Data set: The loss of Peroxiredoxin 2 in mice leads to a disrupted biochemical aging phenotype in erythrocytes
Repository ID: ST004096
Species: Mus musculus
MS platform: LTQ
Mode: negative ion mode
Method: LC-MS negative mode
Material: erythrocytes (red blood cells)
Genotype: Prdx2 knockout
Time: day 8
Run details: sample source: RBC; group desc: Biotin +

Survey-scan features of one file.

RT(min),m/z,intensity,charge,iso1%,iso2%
5.21,340.4,3.1e3,-,-,-
5.21,391.1,3.0e3,-,-,-
5.21,434.2,1.8e3,-,-,-
5.21,499.3,1.4e3,-,-,-
5.21,833.1,4.9e3,-,-,-
5.21,386.1,4.7e3,-,-,-
5.21,770.2,4.6e3,-,-,-
5.21,448.5,3.7e3,-,-,-
5.21,771.4,3.7e3,-,-,-
5.21,203.1,2.6e3,-,-,-
5.21,580.3,1.9e3,-,-,-
5.21,570.5,1.7e3,-,-,-
5.21,738.3,1.3e3,-,-,-
5.22,385.1,1.1e4,-,-,-
5.22,463.2,8.3e3,-,-,-
5.22,264.3,7.3e3,-,-,-
5.22,220.4,7.2e3,-,-,-
5.22,819.2,6.1e3,-,-,-
5.22,476.4,5.7e3,-,-,-
5.22,414.5,3.4e3,-,-,-
5.22,148.2,3.0e3,-,-,-
5.22,466.3,2.8e3,-,-,-
5.22,462.1,2.6e3,-,-,-
5.22,796.3,2.2e3,-,-,-
5.22,593.7,2.0e3,-,-,-
5.22,505.0,2.0e3,-,-,-
5.22,675.9,1.8e3,-,-,-
5.22,522.4,1.5e3,-,-,-
5.22,732.4,1.3e3,-,-,-
5.22,902.8,1.1e3,-,-,-
5.23,406.2,6.1e3,-,-,-
5.23,392.5,5.7e3,-,-,-
5.23,476.7,5.4e3,-,-,-
5.23,430.3,3.0e3,-,-,-
5.23,495.3,2.7e3,-,-,-
5.23,531.2,2.6e3,-,-,-
5.23,809.1,2.2e3,-,-,-
5.23,592.6,9.5e2,-,-,-
5.23,407.3,5.9e3,-,-,-
5.23,478.9,4.6e3,-,-,-
5.23,236.2,4.2e3,-,-,-
5.23,511.3,4.0e3,-,-,-
5.23,613.0,3.7e3,-,-,-
5.23,302.4,3.6e3,-,-,-
5.23,654.3,3.0e3,-,-,-
5.23,196.2,2.8e3,-,-,-
5.23,857.4,2.8e3,-,-,-
5.23,712.5,2.6e3,-,-,-
5.23,503.8,2.3e3,-,-,-
5.23,598.4,2.0e3,-,-,-
5.23,662.8,1.8e3,-,-,-
5.23,602.7,1.6e3,-,-,-
5.23,702.6,1.4e3,-,-,-
5.23,667.4,1.4e3,-,-,-
5.24,417.2,1.2e4,-,-,-
5.24,569.1,9.9e3,-,-,-
5.24,515.3,9.5e3,-,-,-
5.24,268.5,9.2e3,-,-,-
5.24,314.3,7.7e3,-,-,-
5.24,323.3,7.3e3,-,-,-
5.24,433.3,6.1e3,1,36,-
5.24,375.3,5.9e3,-,-,-
5.24,508.4,5.4e3,1,45,-
5.24,449.2,3.0e3,-,-,-
5.24,555.5,2.8e3,-,-,-
5.24,524.4,2.8e3,-,-,-
5.24,734.3,1.5e3,-,-,-
5.25,289.1,1.2e4,-,-,-
5.25,443.2,1.1e4,-,-,-
5.25,760.4,9.1e3,1,68,-
5.25,472.1,6.8e3,-,-,-
5.25,484.6,6.8e3,-,-,-
5.25,374.4,5.8e3,-,-,-
5.25,483.5,5.3e3,-,-,-
5.25,435.2,4.9e3,-,-,-
5.25,365.3,4.8e3,-,-,-
5.25,388.1,4.6e3,-,-,-
5.25,449.8,4.5e3,-,-,-
5.25,144.2,4.5e3,-,-,-
5.25,471.2,3.9e3,-,-,-
5.25,517.7,3.7e3,-,-,-
5.25,763.7,3.4e3,-,-,-
5.25,778.3,3.2e3,-,-,-
5.25,344.3,3.0e3,-,-,-
5.25,539.3,2.5e3,-,-,-
5.25,541.4,1.2e3,-,-,-
5.25,709.6,9.8e2,-,-,-
5.26,453.4,1.2e4,-,-,-
5.26,770.7,6.0e3,-,-,-
5.26,461.3,4.5e3,-,-,-
5.26,366.5,4.5e3,-,-,-
5.26,429.3,3.9e3,-,-,-
5.26,421.3,3.6e3,-,-,-
5.26,486.4,3.4e3,-,-,-
5.26,156.3,3.3e3,-,-,-
5.26,636.3,2.9e3,-,-,-
5.26,154.2,2.7e3,-,-,-
5.26,773.9,1.4e3,-,-,-
5.26,521.4,1.1e3,-,-,-
5.26,595.6,1.1e3,-,-,-
5.26,464.6,8.6e3,-,-,-
5.26,364.3,5.0e3,-,-,-
5.26,462.7,4.7e3,-,-,-
5.26,384.3,3.1e3,-,-,-
5.26,335.4,2.8e3,-,-,-
5.26,208.1,2.5e3,-,-,-
5.26,350.4,2.4e3,-,-,-
5.26,546.6,2.3e3,-,-,-
5.26,348.4,2.0e3,-,-,-
5.27,307.1,1.1e4,-,-,-
5.27,730.4,7.8e3,-,-,-
5.27,776.1,7.8e3,-,-,-
5.27,197.2,7.4e3,-,-,-
5.27,447.4,6.3e3,-,-,-
5.27,169.2,5.1e3,-,-,-
5.27,432.4,4.8e3,-,-,-
5.27,351.4,4.7e3,-,-,-
5.27,877.8,2.4e3,-,-,-
5.28,744.2,1.0e4,-,-,-
5.28,792.1,7.4e3,1,66,-
5.28,237.3,7.3e3,-,-,-
5.28,315.2,5.6e3,-,-,-
5.28,497.1,4.4e3,-,-,-
5.29,320.6,1.2e4,-,-,-
5.29,818.1,1.2e4,-,-,-
5.29,411.3,1.2e4,-,-,-
5.29,441.3,1.1e4,-,-,-
5.29,334.5,1.1e4,-,-,-
5.29,693.0,1.0e4,-,-,-
5.29,834.3,1.0e4,-,-,-
5.29,442.4,9.7e3,-,-,-
5.29,458.1,9.2e3,-,-,-
5.29,247.1,8.2e3,-,-,-
5.29,500.5,8.1e3,-,-,-
5.29,470.0,8.0e3,-,-,-
5.29,377.2,7.4e3,-,-,-
5.29,287.2,7.3e3,-,-,-
5.29,193.3,7.2e3,-,-,-
5.29,506.0,6.7e3,-,-,-
5.29,641.3,6.3e3,-,-,-
5.29,659.8,5.2e3,-,-,-
5.29,637.4,4.8e3,-,-,-
5.29,587.2,4.0e3,-,-,-
5.29,580.4,3.7e3,-,-,-
5.29,408.7,3.7e3,-,-,-
5.29,869.7,3.6e3,-,-,-
5.29,848.1,1.2e4,-,-,-
5.29,480.5,1.1e4,-,-,-
5.29,552.5,1.1e4,-,-,-
5.29,805.9,9.1e3,-,-,-
5.29,102.2,8.0e3,-,-,-
5.29,588.7,7.9e3,1,52,-
5.29,349.4,7.1e3,-,-,-
5.29,373.3,6.7e3,-,-,-
5.29,598.1,6.5e3,-,-,-
5.29,492.2,6.5e3,-,-,-
5.29,821.3,6.2e3,-,-,-
5.29,246.2,6.2e3,-,-,-
5.29,746.6,5.8e3,-,-,-
5.29,750.4,5.4e3,-,-,-
5.29,126.1,5.0e3,-,-,-
5.29,870.3,4.9e3,-,-,-
5.29,503.4,4.7e3,-,-,-
5.29,493.4,4.1e3,-,-,-
5.29,162.2,4.0e3,-,-,-
5.29,579.5,3.2e3,-,-,-
5.29,550.7,3.1e3,-,-,-
5.29,604.6,2.7e3,-,-,-
5.30,485.5,1.2e4,-,-,-
5.30,138.1,1.1e4,-,-,-
5.30,501.4,1.0e4,-,-,-
5.30,745.2,9.1e3,-,-,-
5.30,483.2,8.8e3,-,-,-
5.30,117.2,8.6e3,-,-,-
5.30,762.5,8.4e3,-,-,-
5.30,688.4,8.1e3,-,-,-
5.30,379.1,7.9e3,-,-,-
5.30,648.6,7.6e3,-,-,-
5.30,556.6,6.9e3,-,-,-
5.30,719.6,6.8e3,-,-,-
5.30,529.5,6.1e3,-,-,-
5.30,572.2,5.9e3,-,-,-
5.30,837.4,5.6e3,-,-,-
5.30,548.9,5.1e3,-,-,-
5.30,628.7,5.0e3,-,-,-
5.30,642.0,4.9e3,-,-,-
5.30,752.5,2.9e3,-,-,-
5.31,819.3,1.2e4,-,-,-
5.31,401.2,7.4e3,-,-,-
5.31,141.2,6.9e3,-,-,-
5.31,245.1,6.8e3,-,-,-
5.31,740.5,5.5e3,-,-,-
5.31,435.5,4.5e3,-,-,-
5.31,168.2,4.4e3,-,-,-
5.31,644.9,3.8e3,-,-,-
5.31,416.2,3.7e3,-,-,-
5.31,472.4,8.4e3,-,-,-
5.31,118.2,4.4e3,-,-,-
5.31,128.2,4.2e3,-,-,-
5.31,142.3,3.9e3,-,-,-
5.31,230.2,3.3e3,-,-,-
5.31,140.3,1.9e3,-,-,-
5.32,370.8,8.7e3,-,-,-
5.32,489.2,6.5e3,-,-,-
5.32,393.4,5.3e3,-,-,-
5.32,139.2,4.5e3,-,-,-
5.32,492.5,4.0e3,-,-,-
5.32,582.3,2.6e3,-,-,-
5.33,364.0,1.1e4,1,32,-
5.33,417.5,7.7e3,-,-,-
5.33,630.8,7.1e3,-,-,-
5.33,490.5,6.8e3,-,-,-
5.33,234.2,4.3e3,-,-,-
5.33,235.3,4.0e3,-,-,-
5.33,478.3,3.7e3,-,-,-
5.33,557.3,3.7e3,-,-,-
5.33,877.9,2.8e3,-,-,-
5.33,904.5,2.7e3,-,-,-
5.33,462.8,5.1e3,-,-,-
5.33,429.5,4.6e3,-,-,-
5.33,619.5,3.0e3,-,-,-
5.34,847.5,1.1e4,-,-,-
5.34,807.6,9.7e3,-,-,-
5.34,466.4,8.8e3,-,-,-
5.34,562.3,7.6e3,-,-,-
5.34,791.7,6.9e3,-,-,-
5.34,209.2,6.3e3,-,-,-
5.34,652.0,6.2e3,-,-,-
5.34,901.4,6.1e3,-,-,-
5.34,861.2,5.7e3,-,-,-
5.34,610.5,5.7e3,-,-,-
5.34,594.6,3.9e3,-,-,-
5.34,638.2,3.2e3,-,-,-
5.34,367.2,1.3e4,-,-,-
5.34,211.3,1.2e4,-,-,-
5.34,240.3,9.8e3,-,-,-
5.34,680.3,9.5e3,-,-,-
5.34,571.2,9.3e3,-,-,-
5.34,601.2,8.9e3,-,-,-
5.34,334.4,8.4e3,-,-,-
5.34,845.4,8.1e3,-,-,-
5.34,114.2,8.0e3,-,-,-
5.34,837.4,7.5e3,-,-,-
5.34,576.7,7.5e3,-,-,-
5.34,132.2,7.3e3,-,-,-
5.34,539.1,6.5e3,-,-,-
5.34,208.3,6.3e3,-,-,-
5.34,276.2,6.2e3,-,-,-
5.34,535.4,6.2e3,-,-,-
5.34,337.0,5.5e3,-,-,-
5.34,502.5,5.5e3,-,-,-
5.34,586.4,5.2e3,-,-,-
5.34,624.1,5.2e3,-,-,-
5.34,100.2,4.8e3,-,-,-
5.34,170.3,4.8e3,-,-,-
5.34,515.4,4.4e3,-,-,-
5.34,670.7,4.1e3,-,-,-
5.34,574.1,4.0e3,-,-,-
5.34,203.2,3.7e3,-,-,-
5.35,354.4,1.1e4,-,-,-
5.35,376.2,9.7e3,-,-,-
5.35,599.1,9.2e3,-,-,-
5.35,465.5,8.1e3,-,-,-
5.35,565.3,7.8e3,-,-,-
5.35,750.6,7.7e3,-,-,-
5.35,530.9,7.1e3,-,-,-
5.35,130.3,6.8e3,-,-,-
5.35,156.2,5.9e3,-,-,-
5.35,174.2,5.6e3,-,-,-
5.35,206.2,5.4e3,-,-,-
5.35,538.4,5.2e3,-,-,-
5.35,661.5,4.2e3,-,-,-
5.35,851.0,4.0e3,-,-,-
5.35,262.3,3.9e3,-,-,-
5.35,842.2,3.6e3,-,-,-
5.35,494.2,3.1e3,-,-,-
5.36,373.4,1.2e4,-,-,-
5.36,874.2,1.1e4,-,-,-
5.36,217.1,1.1e4,-,-,-
5.36,361.5,7.5e3,-,-,-
5.36,374.6,7.1e3,-,-,-
5.36,476.3,6.2e3,-,-,-
5.36,370.4,6.1e3,-,-,-
5.36,540.5,6.0e3,-,-,-
5.36,816.7,6.0e3,-,-,-
5.36,529.8,5.2e3,-,-,-
5.36,597.4,5.1e3,-,-,-
5.36,584.5,4.4e3,-,-,-
5.36,160.2,4.4e3,-,-,-
5.36,247.5,4.0e3,-,-,-
5.36,705.2,3.3e3,-,-,-
5.36,877.5,2.9e3,-,-,-
5.36,118.3,2.7e3,-,-,-
5.36,427.2,1.1e4,-,-,-
5.36,674.2,6.4e3,-,-,-
5.36,219.3,6.3e3,-,-,-
5.36,567.6,5.3e3,-,-,-
5.36,714.0,3.0e3,-,-,-
5.36,844.3,2.9e3,-,-,-
5.37,818.2,9.9e3,-,-,-
5.37,424.3,8.8e3,-,-,-
5.37,648.5,8.6e3,-,-,-
5.37,554.6,7.7e3,-,-,-
5.37,374.3,6.5e3,-,-,-
5.37,450.4,6.5e3,-,-,-
5.37,434.8,4.2e3,-,-,-
5.37,887.4,4.0e3,-,-,-
5.37,593.6,3.8e3,-,-,-
5.37,622.8,3.6e3,-,-,-
5.38,387.6,8.8e3,-,-,-
5.38,407.7,8.5e3,-,-,-
5.38,561.6,7.1e3,-,-,-
5.38,438.4,6.1e3,-,-,-
5.38,862.6,5.7e3,-,-,-
5.38,474.7,5.4e3,-,-,-
5.38,521.0,5.1e3,-,-,-
5.38,889.5,3.3e3,-,-,-
5.38,630.5,1.2e4,1,43,-
5.38,437.5,1.2e4,-,-,-
5.38,323.4,1.1e4,-,-,-
5.38,335.4,7.6e3,-,-,-
5.38,485.3,5.8e3,-,-,-
5.38,656.5,5.7e3,-,-,-
5.38,658.7,4.4e3,-,-,-
5.39,719.8,5.6e3,-,-,-
5.39,589.7,3.7e3,-,-,-
5.39,539.4,3.4e3,-,-,-
5.39,196.2,2.8e3,-,-,-
5.39,454.5,1.2e4,-,-,-
5.39,527.3,8.5e3,1,53,-
5.39,371.4,7.8e3,-,-,-
5.39,694.3,6.6e3,1,62,-
5.39,412.7,6.6e3,-,-,-
5.39,461.5,6.6e3,-,-,-
5.39,362.7,5.8e3,-,-,-
5.39,476.4,5.6e3,-,-,-
5.39,621.8,4.3e3,-,-,-
5.39,525.3,3.6e3,-,-,-
5.39,336.3,3.0e3,-,-,-
5.39,902.8,2.8e3,-,-,-
5.40,355.2,1.2e4,-,-,-
5.40,619.3,1.1e4,-,-,-
5.40,369.2,9.1e3,-,-,-
5.40,637.7,8.8e3,1,51,-
5.40,355.8,8.2e3,-,-,-
5.40,431.3,8.2e3,-,-,-
5.40,430.3,7.2e3,-,-,-
5.40,487.5,7.1e3,-,-,-
5.40,722.5,5.9e3,1,49,-
5.40,659.6,5.8e3,-,-,-
5.40,449.5,5.1e3,-,-,-
5.40,823.3,4.6e3,-,-,-
5.40,611.4,4.4e3,-,-,-
5.40,660.7,4.2e3,-,-,-
5.40,566.5,3.8e3,-,-,-
5.40,308.5,2.4e3,-,-,-
5.41,429.3,1.3e4,-,-,-
5.41,588.5,8.0e3,-,-,-
5.41,373.8,8.0e3,-,-,-
5.41,531.3,6.4e3,-,-,-
5.41,774.7,5.8e3,-,-,-
5.41,582.4,4.4e3,-,-,-
5.41,505.6,3.8e3,-,-,-
5.41,613.2,3.6e3,-,-,-
5.41,709.5,2.6e3,-,-,-
5.41,471.3,1.0e4,-,-,-
5.41,653.4,9.9e3,-,-,-
5.41,337.3,9.4e3,-,-,-
5.41,368.2,9.0e3,-,-,-
5.41,654.4,7.1e3,-,-,-
5.41,793.5,5.4e3,-,-,-
5.41,465.1,5.1e3,-,-,-
5.41,504.2,3.1e3,-,-,-
5.42,455.3,1.1e4,-,-,-
5.42,357.2,1.1e4,-,-,-
5.42,456.3,1.0e4,-,-,-
5.42,389.2,1.0e4,-,-,-
5.42,244.3,7.6e3,-,-,-
5.42,691.5,5.9e3,-,-,-
5.42,236.3,5.9e3,-,-,-
5.42,235.2,5.5e3,-,-,-
5.42,310.6,5.2e3,-,-,-
5.42,846.5,5.1e3,-,-,-
5.42,610.7,4.6e3,-,-,-
5.42,543.3,4.1e3,-,-,-
5.42,542.5,3.3e3,-,-,-
5.43,365.5,9.9e3,-,-,-
5.43,500.3,9.8e3,-,-,-
5.43,463.3,7.8e3,-,-,-
5.43,546.3,7.0e3,1,48,-
5.43,495.5,5.7e3,-,-,-
5.43,861.5,5.7e3,-,-,-
5.43,661.8,5.5e3,-,-,-
5.43,362.3,5.5e3,-,-,-
5.43,608.5,4.6e3,-,-,-
5.43,590.6,4.6e3,-,-,-
5.43,276.3,4.5e3,-,-,-
5.43,734.7,4.5e3,-,-,-
5.43,697.3,4.4e3,-,-,-
5.43,408.5,4.4e3,-,-,-
